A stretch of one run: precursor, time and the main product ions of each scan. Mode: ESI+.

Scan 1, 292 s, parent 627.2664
125.0956 8
205.0834 10
213.0441 10
227.0559 12
227.1275 24
231.0542 11
245.0711 16
301.0937 11
439.1629 20
453.1761 19
457.1719 14
471.1905 9
607.3425 11
609.3226 9
624.0362 60
624.3054 9
625.3293 31
627.2671 100

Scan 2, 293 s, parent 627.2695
209.0474 6
213.0423 7
227.0585 10
227.1284 16
231.0574 8
245.0718 10
439.1648 18
440.1812 13
453.1826 8
454.1746 9
457.1734 9
623.0279 7
624.0323 38
624.2910 10
625.0482 7
625.3221 24
625.3493 21
627.2737 100

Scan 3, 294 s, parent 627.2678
171.1032 6
209.0488 10
213.1124 12
227.1261 13
231.0535 9
245.0689 21
263.0827 10
319.1890 8
435.1965 8
439.1654 19
453.1838 8
475.9976 7
594.3513 6
624.0359 42
624.3077 26
625.0398 9
625.3209 43
627.2708 100

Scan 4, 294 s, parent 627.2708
227.0557 7
227.1244 9
245.0711 11
249.0621 14
436.2074 11
437.2136 7
439.1581 13
453.1818 7
457.1738 10
471.1836 11
609.3301 6
611.3438 6
623.3011 17
624.0366 38
624.3094 100
625.0332 6
625.3148 40
627.2669 61

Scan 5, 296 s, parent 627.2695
83.0547 3
125.0972 6
207.0424 3
209.0839 6
209.1171 4
211.0937 5
227.0587 3
227.1279 11
435.1721 4
436.2043 8
439.1615 4
623.2979 21
624.0341 14
624.3058 100
624.3797 5
625.0504 3
625.3135 29
627.2674 28

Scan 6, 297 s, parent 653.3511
143.1069 8
172.1093 9
227.1280 12
251.1234 10
387.2688 10
416.7310 9
465.2578 9
469.2398 11
609.3430 9
615.3291 9
639.3260 10
650.3314 20
650.8366 8
651.2924 23
651.3341 24
651.3640 23
651.4086 9
653.3539 100

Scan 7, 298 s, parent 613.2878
135.0768 7
199.0625 7
227.0559 14
227.1274 16
245.0729 10
263.0796 9
373.2208 7
387.2389 11
423.2008 10
425.1864 14
426.1878 15
437.2162 8
443.1958 7
511.2611 8
597.3250 14
611.3036 100
611.4017 12
613.2894 83

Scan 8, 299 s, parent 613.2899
227.0572 18
227.1286 36
245.0674 21
245.1403 14
263.0800 12
285.0969 10
387.1735 11
423.1940 10
425.1780 28
453.1790 18
469.2443 11
571.3149 13
579.3919 12
593.2911 10
610.3527 13
610.4202 10
611.3179 98
613.2927 100

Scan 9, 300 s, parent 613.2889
125.0913 15
151.1147 13
209.0481 23
227.0583 23
227.1306 30
235.0935 16
245.0687 30
245.1393 20
263.0750 16
415.2318 19
425.1819 29
426.1812 18
427.2474 16
453.1765 36
610.3266 27
611.3122 80
611.4030 23
613.2944 100

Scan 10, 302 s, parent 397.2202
79.0527 8
119.0691 9
119.0865 8
134.0224 7
147.1160 7
149.0220 9
149.0596 6
205.0860 7
209.1536 7
222.1847 7
227.0597 7
293.1779 7
298.2878 8
363.1945 7
365.2308 7
379.2799 7
395.2291 7
397.2201 100

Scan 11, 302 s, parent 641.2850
163.1128 9
227.0574 19
227.1315 61
245.0654 25
246.0812 11
263.0802 22
301.0965 13
453.1789 67
471.1901 36
607.3217 11
625.3287 14
637.3560 10
638.3384 15
638.3729 11
639.2751 11
639.3358 40
639.4333 11
641.2888 100

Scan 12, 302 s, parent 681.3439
119.0834 6
185.0788 6
198.0961 5
227.1226 9
263.0809 6
267.1206 14
365.1917 6
395.1987 5
437.1982 11
493.2359 9
494.2468 5
625.3811 6
641.2663 7
647.3174 6
678.2722 5
679.3205 14
679.4161 14
681.3493 100

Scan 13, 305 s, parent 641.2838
125.0939 7
133.1002 7
184.0730 6
193.1209 6
227.0561 15
227.1254 35
245.0669 38
263.0820 16
383.2088 8
453.1786 39
454.1864 13
471.1866 20
472.1893 6
638.3371 6
638.3622 7
639.3211 19
639.4033 12
641.2872 100

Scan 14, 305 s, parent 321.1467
107.0864 13
125.0956 16
133.0630 27
165.0878 19
176.0815 31
189.1094 18
209.0474 24
227.0581 51
227.1186 13
245.0293 14
245.0685 100
246.0728 19
263.0771 32
265.1560 12
269.1118 12
301.0914 12
301.2128 13
305.1721 12

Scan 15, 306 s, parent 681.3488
184.0812 5
211.0910 4
227.0627 4
227.1310 3
267.1075 4
304.1405 3
333.2016 4
397.2185 6
437.2099 4
493.2392 9
523.2548 3
643.3571 3
678.3227 4
678.3923 7
679.3330 10
679.3730 10
679.4091 8
681.3462 100

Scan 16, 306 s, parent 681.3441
184.0714 3
211.0985 4
227.1289 4
267.1201 4
268.1220 3
297.1332 3
437.2057 3
455.2382 3
476.2266 3
493.2433 7
493.2800 3
539.2955 3
661.4156 3
678.3243 4
678.3685 6
679.3350 16
679.4672 6
681.3459 100

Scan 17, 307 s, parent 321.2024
129.0775 7
151.0717 7
161.0595 7
175.1121 7
176.0828 12
177.0881 8
183.0300 11
189.1319 7
234.0910 7
245.0633 8
263.1023 8
266.0917 7
278.1035 9
301.2247 7
303.0751 8
319.1901 15
319.2234 17
321.2041 100

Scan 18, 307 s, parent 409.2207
109.1001 9
147.1161 10
189.1100 10
244.0890 10
254.1411 9
298.1987 9
313.9502 10
321.1526 13
344.2346 9
372.2427 11
389.1953 9
391.2778 10
392.2685 10
393.2549 10
393.3496 11
407.2045 16
407.2431 31
409.2230 100

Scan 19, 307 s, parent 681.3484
184.0725 8
189.1129 5
223.1336 6
227.1307 9
251.1244 4
267.1233 4
351.2166 6
367.2178 4
398.2248 5
437.2066 8
454.7373 4
493.2398 4
644.8409 4
665.3926 5
678.3409 5
679.3236 11
679.3844 8
681.3484 100

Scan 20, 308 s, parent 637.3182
151.1229 7
171.0995 12
189.1255 10
191.1020 7
215.1424 9
227.1229 14
321.2032 11
333.1801 11
335.2135 11
347.2145 9
349.1689 7
595.3134 7
598.3795 7
634.3720 10
635.3068 27
635.3624 36
635.4240 10
637.3181 100

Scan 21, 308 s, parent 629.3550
93.0710 9
133.1001 14
137.0969 11
227.1242 13
387.2409 16
400.2458 8
415.2449 9
441.2411 19
469.2431 16
471.1957 8
577.3716 10
611.3522 24
612.3550 11
626.3223 100
627.2439 12
627.3267 44
627.3897 30
629.3492 31

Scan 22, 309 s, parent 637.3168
151.1108 10
189.0956 10
207.1410 10
227.1275 13
239.0926 8
245.0687 12
245.1427 9
319.1931 8
337.2303 9
433.2076 8
435.1990 9
445.2008 9
451.2194 9
634.2861 9
634.3705 11
635.3039 25
635.3608 34
637.3221 100

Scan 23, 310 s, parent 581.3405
109.0988 20
163.1019 21
175.1468 21
177.0937 21
245.1387 22
253.0709 21
255.0872 24
267.1567 22
277.1660 22
363.2192 27
393.2327 44
438.7246 22
549.3027 25
561.3000 23
565.2938 31
578.2992 25
578.3561 28
579.3351 100

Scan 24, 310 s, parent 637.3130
123.0829 8
163.0707 9
171.0985 12
184.0771 14
209.0946 8
365.2180 9
407.2541 8
449.2252 11
463.2260 9
464.2347 8
475.2624 10
549.2977 8
634.3106 10
634.3766 14
634.4058 15
635.3265 29
635.3765 17
637.3199 100

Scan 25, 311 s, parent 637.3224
95.0873 12
152.1138 9
227.1287 15
245.1410 14
265.1714 11
323.2178 9
369.2714 12
437.2294 15
449.2036 12
453.1903 12
601.3855 10
617.3604 12
620.4048 15
634.3581 15
634.4177 10
635.3485 38
635.3862 42
637.3192 100

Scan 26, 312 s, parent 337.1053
107.0822 5
142.1290 6
145.0983 8
165.1340 6
167.0707 5
168.1377 9
193.1651 7
206.1077 5
226.0942 5
245.0723 8
263.2233 5
273.1139 6
316.1660 5
318.2694 7
321.2005 8
323.2037 5
335.2210 100
337.1078 63

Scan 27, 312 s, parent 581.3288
123.0411 6
143.1098 9
181.1312 6
209.1030 7
226.0696 6
267.1599 16
324.1015 7
335.0935 6
335.2141 8
340.1727 7
373.2160 6
453.2591 7
578.3016 14
578.3379 12
579.3108 21
579.3520 33
579.4182 6
581.3294 100

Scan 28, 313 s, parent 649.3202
147.1197 5
181.1344 4
217.1227 5
227.1301 5
247.1052 3
306.2049 3
335.2032 4
365.1858 3
377.2265 3
386.2279 3
423.1977 5
453.3020 4
503.2291 4
631.4116 4
646.3348 4
647.3433 18
647.4054 11
649.3199 100

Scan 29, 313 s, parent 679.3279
125.0942 17
149.1343 21
184.0710 29
213.1132 12
227.1316 16
236.1260 13
275.2061 16
337.2452 15
367.1900 15
373.2212 24
383.2318 12
509.2681 12
572.8469 13
623.3124 13
647.3169 13
677.3109 20
677.3885 46
679.3292 100

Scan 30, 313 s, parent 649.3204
235.0936 4
249.1105 4
267.1448 4
333.2063 4
335.2200 5
337.2411 4
343.0979 4
410.1979 4
437.2169 4
447.2311 4
593.3834 6
611.3339 5
631.3602 5
646.3839 4
647.3048 10
647.3666 11
647.4221 5
649.3184 100

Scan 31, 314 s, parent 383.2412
137.0942 10
141.0543 7
143.0832 8
147.1181 7
159.1220 7
180.9952 7
193.1253 15
196.1700 9
229.1723 8
243.1196 8
253.2158 9
265.1443 9
278.1494 9
281.1544 9
289.2155 7
341.1640 8
381.2790 8
383.2397 100

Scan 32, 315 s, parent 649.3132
83.0846 6
121.0998 6
179.1228 6
185.1326 6
227.1257 11
283.1522 6
391.2154 6
423.1959 9
461.2156 13
498.2417 6
613.3237 7
631.3414 7
645.4108 7
646.3474 6
646.4043 9
647.3517 27
647.4189 12
649.3178 100

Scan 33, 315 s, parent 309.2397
95.0893 8
109.0631 7
127.1085 5
134.0998 7
135.0829 7
143.9808 5
149.0998 6
161.0549 5
164.1109 6
193.1591 6
203.0607 5
212.1060 6
215.1385 6
261.1739 5
292.2029 6
293.2182 9
307.1873 33
309.2369 100

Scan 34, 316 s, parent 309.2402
79.0531 5
83.0496 6
95.0895 5
99.0788 13
119.0878 6
123.0407 6
153.0893 12
155.1049 6
179.1064 6
189.1273 8
234.1394 7
274.1975 5
287.1324 5
291.2001 11
302.1727 6
307.1807 11
307.2240 6
309.2410 100

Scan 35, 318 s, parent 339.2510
93.0806 5
135.0067 4
153.1214 4
217.0720 6
227.0554 5
243.1345 4
245.2240 5
264.1158 5
273.2498 4
292.2121 5
318.1562 4
321.1790 6
321.2402 6
322.1888 6
323.1866 4
337.1846 11
337.2338 17
339.2491 100

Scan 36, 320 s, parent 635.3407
141.0868 7
201.1665 6
227.1221 11
249.1088 13
299.2550 9
317.2135 7
335.2198 9
365.2253 6
397.2220 7
427.2309 7
445.2557 7
447.2331 6
486.7971 6
632.3524 9
632.3913 8
633.3204 15
633.3945 14
635.3412 100

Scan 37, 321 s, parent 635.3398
163.1104 9
202.1485 8
227.1258 8
249.1143 15
281.2504 11
299.2489 10
334.2790 8
339.2509 9
356.2102 8
410.2286 15
411.2366 8
431.2425 10
447.2285 12
475.2326 13
632.2898 8
633.3294 30
633.4150 10
635.3419 100

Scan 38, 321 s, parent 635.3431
125.0945 5
155.0839 6
249.1097 5
317.1636 4
317.2064 4
319.2206 11
321.2062 6
322.1877 5
335.2194 4
337.2368 5
339.2450 4
445.2570 4
520.3431 4
539.7572 6
632.3568 5
632.3784 5
633.3510 24
635.3393 100

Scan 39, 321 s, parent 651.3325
184.0712 24
223.1310 16
333.1663 12
335.2170 40
336.2200 16
337.2310 18
339.1881 19
411.2409 14
449.2119 10
483.2332 11
513.3104 10
613.3524 21
617.3822 12
647.3857 10
648.3431 10
648.4289 16
649.3536 25
651.3405 100

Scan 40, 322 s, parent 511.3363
95.0488 5
142.1186 5
149.1343 9
153.0504 6
171.1207 6
181.0863 5
189.0943 8
245.0704 7
267.1947 5
280.1291 10
408.6573 6
467.3148 6
491.3015 9
495.3332 6
498.3513 5
509.3023 26
509.3565 8
511.3366 100

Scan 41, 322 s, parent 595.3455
141.0938 4
167.0666 5
221.1122 4
227.1359 4
259.0983 4
339.2072 5
398.1928 4
407.2374 5
435.2332 5
478.3066 4
482.2127 4
551.1459 4
578.3706 4
579.3502 5
592.3085 4
593.3027 18
593.3291 18
595.3444 100

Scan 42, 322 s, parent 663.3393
95.0864 4
107.0877 6
164.1100 5
184.0702 4
197.1155 5
227.1234 10
343.2203 7
370.1985 4
375.2158 8
411.2335 6
437.2181 5
438.2149 6
476.2421 4
612.3641 5
660.3759 6
661.3174 13
661.3855 13
663.3336 100

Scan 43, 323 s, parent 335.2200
91.0518 13
119.0864 9
123.1162 9
195.0735 9
202.1635 18
253.1349 12
259.1665 24
261.1926 9
279.1151 15
291.7069 12
299.2653 12
318.1648 10
318.1984 10
332.6924 11
333.1690 13
333.1974 21
333.2684 13
335.2178 100

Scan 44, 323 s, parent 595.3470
163.1107 6
175.1126 6
285.0237 9
337.2303 8
337.2767 8
339.1904 6
339.2573 17
341.2651 8
407.2328 7
411.2377 7
429.2747 8
435.2297 6
437.1886 9
592.3022 8
592.3436 8
592.3961 13
593.3296 48
595.3397 100

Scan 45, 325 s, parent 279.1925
81.0691 17
94.0669 11
95.0866 10
123.1179 9
157.1281 10
159.0553 9
165.0512 14
167.1407 13
173.1154 9
179.1437 9
181.1578 11
187.1460 17
245.2184 9
260.2039 9
261.2234 11
263.2437 15
277.2097 11
279.1935 100

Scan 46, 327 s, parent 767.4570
171.1106 10
184.0719 8
227.1291 7
291.1922 9
353.2194 9
413.2259 7
437.2169 8
437.2551 8
455.2651 8
525.3406 13
579.3448 11
746.4741 8
751.4081 10
764.3865 11
764.4391 18
765.4058 43
765.4398 47
767.4551 100

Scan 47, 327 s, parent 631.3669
143.1077 15
187.1140 24
227.1262 18
297.2415 17
313.1546 15
315.1948 100
323.1833 19
397.2208 18
415.2280 21
425.2770 14
427.2416 19
443.2685 21
595.3369 17
615.3661 15
628.3381 22
629.2616 14
629.3323 21
629.3961 17

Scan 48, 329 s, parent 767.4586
191.1006 19
227.0930 19
259.0878 21
352.2129 20
360.1664 19
397.2157 22
407.2091 20
443.2285 21
453.2543 27
455.2320 25
540.3120 20
579.3372 26
581.3399 24
749.4039 20
763.4578 25
764.3998 23
764.4407 22
765.4025 100

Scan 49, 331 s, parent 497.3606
122.0762 6
139.0748 6
180.1050 7
199.1414 6
223.1693 7
225.1603 7
243.0502 6
291.1990 7
293.2164 12
305.1993 8
401.2151 8
444.2941 8
474.2343 8
479.3534 7
494.3172 6
495.2446 7
495.3001 41
497.3616 100

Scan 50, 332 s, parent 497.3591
129.0678 8
141.0845 6
144.1011 7
167.0850 8
184.0714 10
243.0536 9
265.1663 7
385.1027 6
397.2683 6
446.2274 7
463.2894 6
479.3731 6
494.2820 8
494.3170 8
495.1812 6
495.3045 15
495.3491 11
497.3604 100

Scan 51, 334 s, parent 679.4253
184.0722 19
223.0418 9
225.1068 9
227.1230 9
363.2638 8
385.2522 8
393.2251 8
409.2055 9
429.2550 9
437.2895 10
439.3165 11
469.3004 9
521.3510 9
659.4644 9
663.3745 9
676.4379 15
677.3671 100
679.4227 83

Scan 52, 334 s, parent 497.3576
105.0706 8
155.1111 8
167.1111 7
216.1436 8
243.1998 7
246.1539 7
313.2110 9
332.1624 7
439.0643 7
439.3140 8
441.2468 7
477.3253 7
480.4174 7
494.2458 8
494.2907 12
494.3236 16
495.3176 21
497.3607 100

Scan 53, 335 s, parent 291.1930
99.0774 6
101.0572 7
135.1172 6
136.1203 8
164.0768 10
173.1328 7
183.1016 7
187.0847 8
193.1228 13
208.0835 6
239.1063 8
254.1201 8
271.1415 8
271.1860 8
279.1194 7
285.1541 6
289.1245 10
291.1957 100

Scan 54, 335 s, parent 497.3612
123.1165 7
125.0944 11
157.1188 8
163.1175 8
189.1190 9
205.1261 8
211.1312 9
231.1049 9
235.0389 7
237.1339 8
265.1072 8
273.1728 7
328.1732 7
443.3247 8
494.3497 10
495.2243 9
495.3186 26
497.3556 100

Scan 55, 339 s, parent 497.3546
170.0962 4
187.1458 5
225.1119 4
239.1142 4
263.0841 4
437.1859 5
441.2340 4
445.3161 5
469.2455 4
477.3343 4
479.3198 6
494.3197 10
494.3509 5
495.2258 4
495.2711 10
495.3204 15
495.3521 13
497.3606 100

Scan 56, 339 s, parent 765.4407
167.1048 16
210.0943 12
228.1345 11
231.1256 12
273.1818 11
341.1841 12
437.1859 11
499.2604 13
525.2791 13
545.3207 11
566.3223 12
610.3445 12
672.8714 11
761.3655 11
762.3981 17
763.3978 52
763.4822 19
765.4396 100

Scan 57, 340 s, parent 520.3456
97.0994 10
127.1105 11
145.0657 11
159.1151 13
174.0560 13
184.0713 100
185.0854 11
209.1169 12
333.2044 10
377.2735 10
403.6544 13
503.2873 11
505.3008 23
517.2981 18
517.3513 18
518.2675 15
518.3036 10
520.3427 37

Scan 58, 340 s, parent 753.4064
171.1020 12
181.1241 10
211.0756 14
227.0599 13
229.0759 10
245.1364 15
267.1563 13
342.2086 14
373.2257 10
396.2183 13
453.2585 11
468.3061 12
565.3173 11
750.3897 17
750.4445 10
750.4830 12
751.4109 55
753.4063 100

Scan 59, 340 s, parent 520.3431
109.1062 9
111.0822 7
147.1176 12
184.0714 100
185.0785 10
189.1191 7
223.1431 10
241.1852 7
263.1981 10
275.1977 9
353.1907 8
501.3129 8
505.3006 8
513.2863 8
517.3071 19
517.3557 10
518.3135 10
518.3503 15

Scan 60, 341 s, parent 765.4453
167.1025 9
227.1244 19
313.2108 10
351.2174 14
373.2558 9
399.2320 10
435.2705 10
438.1413 9
454.2164 11
593.3135 9
727.4363 9
749.4261 9
751.4520 9
761.4175 11
762.4071 16
763.4019 30
763.4958 14
765.4401 100

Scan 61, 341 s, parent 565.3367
157.0637 7
167.1077 10
171.1043 9
293.2054 11
296.3391 7
321.2044 12
323.2196 8
331.1680 8
337.0433 8
387.2476 10
400.2801 8
403.2468 9
407.2387 8
562.3381 14
562.3785 9
563.2615 9
563.3508 53
565.3310 100

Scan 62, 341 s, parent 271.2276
81.0689 18
95.0886 18
109.1000 15
123.1135 17
147.1093 11
149.1331 13
175.1502 12
183.1403 12
205.1921 15
207.2077 20
211.2041 13
215.1831 13
217.1911 12
225.2141 12
235.2086 11
236.2290 11
253.2136 17
271.2286 100

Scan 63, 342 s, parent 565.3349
133.0968 7
150.1364 9
184.0751 8
251.1251 5
262.2150 6
267.1186 6
293.1653 9
293.2083 16
380.2384 7
391.2009 6
413.2792 6
461.2808 6
529.3360 8
549.3596 6
562.3438 8
563.3055 19
563.3477 69
565.3351 100

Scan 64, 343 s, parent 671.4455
175.1054 16
219.1400 14
263.1414 15
267.1607 20
333.2032 18
379.7264 13
382.1512 13
384.2161 13
387.2403 15
396.2589 14
431.7712 13
485.3321 14
650.3687 14
651.4001 16
668.3505 19
669.3846 41
669.4479 31
671.4449 100

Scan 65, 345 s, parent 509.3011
159.0787 32
167.1210 38
173.1283 32
229.1683 30
331.1890 39
356.2846 35
381.1897 38
418.2686 37
429.3039 35
431.2910 49
453.2786 44
470.3186 41
491.3266 31
495.3491 32
506.3065 46
506.3565 52
507.2920 100
507.3307 100

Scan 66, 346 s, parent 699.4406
95.0813 5
123.0787 6
125.0580 6
169.1213 6
189.1002 5
227.1252 6
229.1251 5
321.1339 7
368.1799 5
369.2205 5
400.2320 7
457.2738 7
525.3099 6
656.4295 5
692.5226 6
696.4177 18
697.4373 28
699.4484 100

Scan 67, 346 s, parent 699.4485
153.0930 7
227.0636 5
249.1124 8
357.2956 5
397.2675 5
401.2231 5
453.2437 5
489.2767 5
512.3575 7
551.3830 5
605.4242 5
663.4155 6
696.3798 13
696.4431 9
697.3575 6
697.4349 17
697.4899 8
699.4471 100

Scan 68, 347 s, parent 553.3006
123.1215 6
166.1226 9
199.1440 8
211.1044 8
245.1063 6
275.1682 9
281.2034 8
375.2838 7
404.1875 10
407.1623 7
407.2391 9
455.2975 8
470.7576 7
550.3192 11
550.3947 10
551.0387 7
551.3314 40
553.2952 100

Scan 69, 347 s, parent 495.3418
107.0851 7
125.0956 9
145.1091 7
166.1271 7
183.1206 7
236.1513 13
313.2734 7
369.2219 7
408.2065 7
459.3178 9
479.3367 7
479.6707 8
492.3372 10
493.2365 9
493.2682 12
493.3099 24
493.3940 15
495.3437 100

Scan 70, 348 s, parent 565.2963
97.1031 7
141.0931 8
159.1192 8
187.1168 7
246.1388 7
293.2136 23
349.1469 8
357.2343 8
362.2253 7
409.2493 7
526.3846 10
534.2604 7
547.3210 9
562.2637 9
562.3508 21
563.3206 38
563.3577 52
565.2986 100

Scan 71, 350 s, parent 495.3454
87.0432 5
91.0564 5
121.0997 8
177.0789 5
209.0835 5
236.1483 11
256.0815 5
265.1561 5
281.1794 5
319.2151 7
331.2627 5
345.1971 7
477.2415 5
479.3424 8
480.3561 6
493.2830 14
493.3456 15
495.3429 100

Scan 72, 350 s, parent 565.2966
152.0685 6
155.1095 6
180.0811 6
217.1115 8
227.1308 12
255.1702 6
267.1272 6
267.1527 6
293.2116 21
409.2092 8
523.3339 5
544.3886 6
549.3137 6
551.3690 6
562.3378 6
562.3754 8
563.3533 44
565.2974 100

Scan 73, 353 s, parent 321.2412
95.0811 10
161.1294 15
203.1827 8
211.0554 9
215.1454 7
217.0449 10
236.0362 10
242.1377 7
245.1156 7
253.1538 7
265.2406 8
273.1703 15
274.2250 8
296.6848 9
300.1566 8
303.2172 7
319.2238 40
321.2387 100

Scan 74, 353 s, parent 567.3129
99.0459 5
127.1096 6
185.0988 7
209.0789 6
264.1218 5
267.1616 7
293.2072 6
340.2648 5
357.2299 10
379.2095 11
391.2067 9
392.2068 7
393.2286 6
411.1948 6
529.4326 5
547.3489 6
565.2975 68
567.3127 100
